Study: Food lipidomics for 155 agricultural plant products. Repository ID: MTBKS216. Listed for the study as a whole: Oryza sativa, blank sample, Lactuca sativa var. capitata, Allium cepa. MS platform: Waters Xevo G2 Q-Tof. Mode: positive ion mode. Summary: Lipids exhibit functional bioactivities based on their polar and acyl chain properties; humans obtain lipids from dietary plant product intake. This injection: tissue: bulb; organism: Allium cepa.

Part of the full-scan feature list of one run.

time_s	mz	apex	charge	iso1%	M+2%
747	1319.237	2.9e2	-	-	-
747	199.170	5.2e2	-	-	-
748	241.199	4.7e2	-	-	-
748	188.957	9.1e2	-	-	-
748	689.497	5.3e2	-	-	-
748	338.339	4.1e2	-	-	-
748	392.291	4.7e2	-	-	-
749	714.497	3.4e2	-	-	-
749	111.092	3.1e2	-	-	-
750	573.487	3.8e2	-	-	-
750	156.110	2.8e2	-	-	-
750	710.466	3.7e2	-	-	-
750	130.053	3.7e2	-	-	-
750	689.493	4.8e2	-	-	-
751	167.033	4.5e2	-	-	-
751	893.535	4.0e2	-	-	-
751	1320.205	4.3e2	1	118	-
751	279.152	4.5e2	-	-	-
751	125.110	5.4e2	-	-	-
751	690.492	5.1e2	-	-	-
752	171.149	5.6e2	-	-	-
752	209.082	3.4e2	-	-	-
753	392.280	5.2e2	-	-	-
753	139.046	4.2e2	-	-	-
753	711.458	3.4e2	-	-	-
754	691.514	2.9e2	-	-	-
754	714.485	3.7e2	-	-	-
754	111.093	6.5e2	-	-	-
754	129.104	4.5e2	-	-	-
755	392.289	5.3e2	-	-	-
755	693.455	5.0e2	-	-	-
755	167.034	3.2e2	-	-	-
755	139.123	3.1e2	-	-	-
755	198.160	3.0e2	-	-	-
755	199.173	3.0e2	-	-	-
755	338.342	2.9e2	-	-	-
756	207.154	2.8e2	-	-	-
756	712.491	4.4e2	-	-	-
756	695.456	3.1e2	-	-	-
757	118.082	4.3e2	-	-	-
757	297.080	3.4e2	-	-	-
758	690.507	7.0e2	-	-	-
758	241.206	4.1e2	-	-	-
758	118.087	4.9e2	-	-	-
758	714.503	3.1e2	1	46	-
758	279.161	4.2e2	-	-	-
759	712.493	5.1e2	-	-	-
760	713.495	4.7e2	-	-	-
760	716.512	3.5e2	-	-	-
761	149.019	4.5e2	-	-	-
761	716.519	4.2e2	-	-	-
762	710.479	5.6e2	-	-	-
762	413.263	3.7e2	-	-	-
762	171.150	3.7e2	-	-	-
762	171.153	3.9e2	-	-	-
762	149.026	5.5e2	-	-	-
763	188.956	9.3e2	-	-	-
763	692.504	5.8e2	-	-	-
763	130.052	3.2e2	-	-	-
763	147.927	7.8e2	-	-	-
763	710.473	5.9e2	-	-	-
763	241.202	5.5e2	-	-	-
764	190.955	8.7e2	-	-	-
764	279.157	3.6e2	-	-	-
764	711.463	3.2e2	-	-	-
764	118.087	8.6e2	-	-	-
764	712.461	6.5e2	-	-	-
764	392.277	3.4e2	-	-	-
765	690.497	9.0e2	-	-	-
765	575.506	6.6e2	-	-	-
765	279.162	4.1e2	-	-	-
765	171.152	4.1e2	-	-	-
765	691.527	4.0e2	-	-	-
766	713.497	3.6e2	-	-	-
766	391.276	8.2e2	-	-	-
766	690.509	7.1e2	-	-	-
766	671.465	5.6e2	-	-	-
766	207.160	3.1e2	-	-	-
766	195.123	3.1e2	-	-	-
767	712.491	7.6e2	-	-	-
767	113.024	3.2e2	-	-	-
767	527.859	6.6e2	-	-	-
767	595.476	2.9e2	-	-	-
768	710.480	7.1e2	-	-	-
768	714.502	5.1e2	-	-	-
768	118.088	4.2e2	-	-	-
768	129.102	4.1e2	-	-	-
768	689.485	6.4e2	-	-	-
768	573.484	4.8e2	-	-	-
768	690.524	3.9e2	-	-	-
768	715.522	3.0e2	-	-	-
768	718.524	3.7e2	-	-	-
769	234.055	6.6e2	-	-	-
769	690.486	5.9e2	-	-	-
769	693.457	3.9e2	-	-	-
769	714.494	3.1e2	-	-	-
769	171.149	4.5e2	-	-	-
770	149.025	3.0e2	-	-	-
770	691.502	2.9e2	-	-	-
770	671.455	6.8e2	-	-	-
770	118.085	4.0e2	-	-	-
771	713.499	4.7e2	-	-	-
771	199.170	2.8e2	-	-	-
771	391.282	6.8e2	-	-	-
771	712.509	6.6e2	-	-	-
771	170.131	5.0e2	-	-	-
771	207.157	3.1e2	-	-	-
771	171.144	2.9e2	-	-	-
772	710.475	5.9e2	-	-	-
772	573.496	2.8e2	-	-	-
773	690.506	7.9e2	-	-	-
773	714.513	4.9e2	-	-	-
774	391.274	6.2e2	-	-	-
774	691.516	3.3e2	-	-	-
775	711.479	2.8e2	-	-	-
775	714.499	3.7e2	-	-	-
776	167.013	4.0e2	-	-	-
776	129.104	3.3e2	-	-	-
776	258.108	3.1e2	-	-	-
777	190.958	7.5e2	-	-	-
777	219.089	3.6e2	-	-	-
777	199.003	3.1e2	-	-	-
778	711.470	3.7e2	-	-	-
779	200.060	7.4e2	-	-	-
779	171.149	3.4e2	-	-	-
780	279.093	5.6e2	-	-	-
780	118.092	5.0e2	-	-	-
781	144.984	7.0e2	-	-	-
781	149.927	5.5e2	-	-	-
781	198.163	4.7e2	-	-	-
781	207.164	2.9e2	-	-	-
781	689.484	5.5e2	-	-	-
782	167.012	4.4e2	-	-	-
782	118.087	4.4e2	-	-	-
784	190.957	9.3e2	-	-	-
784	710.473	3.1e2	-	-	-
784	188.959	8.7e2	-	-	-
784	103.955	3.2e2	-	-	-
785	712.482	3.7e2	-	-	-
786	688.492	5.0e2	-	-	-
786	186.042	3.6e2	-	-	-
786	200.059	5.5e2	-	-	-
786	207.163	3.2e2	-	-	-
786	103.958	2.9e2	-	-	-
787	690.519	3.7e2	-	-	-
787	207.157	3.7e2	-	-	-
787	186.046	3.4e2	-	-	-
788	200.062	4.3e2	-	-	-
788	196.999	5.7e2	-	-	-
789	195.125	3.3e2	-	-	-
789	190.958	9.4e2	-	-	-
789	171.147	3.3e2	-	-	-
789	182.984	4.3e2	-	-	-
790	207.155	2.7e2	-	-	-
790	181.026	2.9e2	-	-	-
790	197.002	5.0e2	-	-	-
791	170.128	4.5e2	-	-	-
792	182.984	2.8e2	-	-	-
792	688.485	2.8e2	-	-	-
792	171.151	5.9e2	-	-	-
793	155.974	3.9e2	-	-	-
794	139.046	3.0e2	-	-	-
794	147.929	5.4e2	-	-	-
795	145.986	2.8e2	-	-	-
796	197.004	3.7e2	-	-	-
797	171.151	3.4e2	-	-	-
797	118.090	3.3e2	-	-	-
797	105.958	3.5e2	-	-	-
797	197.000	3.5e2	-	-	-
798	145.983	4.6e2	-	-	-
798	105.953	4.3e2	-	-	-
799	103.957	6.9e2	-	-	-
799	155.975	3.4e2	-	-	-
800	188.962	7.4e2	-	-	-
800	147.935	6.4e2	-	-	-
800	712.487	3.1e2	-	-	-
801	182.991	2.8e2	-	-	-
801	149.936	5.4e2	-	-	-
801	196.998	3.5e2	-	-	-
802	118.089	4.8e2	-	-	-
803	197.002	4.7e2	-	-	-
804	188.954	5.3e2	-	-	-
804	170.129	5.4e2	-	-	-
804	105.955	3.8e2	-	-	-
804	200.059	3.2e2	-	-	-
805	196.998	3.8e2	-	-	-
805	155.977	4.2e2	-	-	-
806	182.986	3.4e2	-	-	-
806	688.489	2.9e2	1	33	-
806	118.088	5.0e2	-	-	-
807	139.123	2.9e2	-	-	-
807	197.008	3.4e2	-	-	-
807	170.130	6.7e2	-	-	-
807	155.972	2.8e2	-	-	-
810	188.959	8.1e2	-	-	-
811	105.956	3.1e2	-	-	-
811	145.986	5.0e2	-	-	-
812	155.975	3.0e2	-	-	-
812	182.985	2.7e2	-	-	-
812	188.961	7.6e2	-	-	-
